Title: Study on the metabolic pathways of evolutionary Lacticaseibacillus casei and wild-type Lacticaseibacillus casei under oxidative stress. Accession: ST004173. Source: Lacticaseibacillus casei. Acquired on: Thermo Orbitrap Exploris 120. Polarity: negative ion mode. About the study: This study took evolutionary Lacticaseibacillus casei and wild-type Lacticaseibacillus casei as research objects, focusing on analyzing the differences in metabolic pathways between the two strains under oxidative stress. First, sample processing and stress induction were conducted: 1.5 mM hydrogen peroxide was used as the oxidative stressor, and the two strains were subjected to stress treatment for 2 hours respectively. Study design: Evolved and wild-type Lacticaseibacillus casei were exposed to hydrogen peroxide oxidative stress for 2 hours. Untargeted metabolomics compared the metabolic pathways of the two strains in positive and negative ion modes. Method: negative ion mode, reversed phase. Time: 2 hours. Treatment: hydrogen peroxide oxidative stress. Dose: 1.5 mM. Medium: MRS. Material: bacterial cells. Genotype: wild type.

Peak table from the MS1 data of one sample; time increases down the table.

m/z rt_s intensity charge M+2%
113.0244 25 4.9e5 - -
75.0087 26 2.8e6 - -
115.0400 26 4.8e5 - -
113.0244 27 5.2e5 - -
88.0040 27 5.2e5 - -
88.9880 28 3.1e6 - -
146.9386 28 3.0e6 - -
75.0087 28 2.9e6 - -
187.8610 28 6.0e5 - -
189.8581 28 4.3e5 - -
160.8420 28 2.0e6 - -
162.8391 28 1.9e6 1 33
96.9601 28 6.6e5 - -
91.0036 29 1.1e6 - -
170.8709 29 6.4e5 - -
115.0400 29 4.8e5 - -
215.8685 29 6.0e5 - -
205.8397 29 5.5e5 - -
207.8368 29 5.0e5 - -
172.8679 29 4.1e5 - -
294.8801 29 8.5e5 - -
304.9092 30 2.5e6 - -
164.9273 30 8.0e5 - -
170.8333 30 5.1e5 - -
148.9498 30 2.1e6 1 45
320.8860 30 1.2e6 - -
203.0048 30 8.3e5 - -
218.9823 30 6.5e5 - -
306.9064 30 5.5e5 - -
275.9062 30 7.7e5 - -
278.9076 30 1.7e6 - -
280.9048 30 8.1e5 1 -
392.8878 31 9.8e5 1 71
376.9101 31 6.1e5 - -
378.9077 31 4.5e5 1 41
586.9054 31 4.1e5 1 76
548.8514 31 2.0e6 1 25
500.9198 31 1.9e6 - -
502.9180 31 1.3e6 1 23
501.9210 31 1.2e6 - -
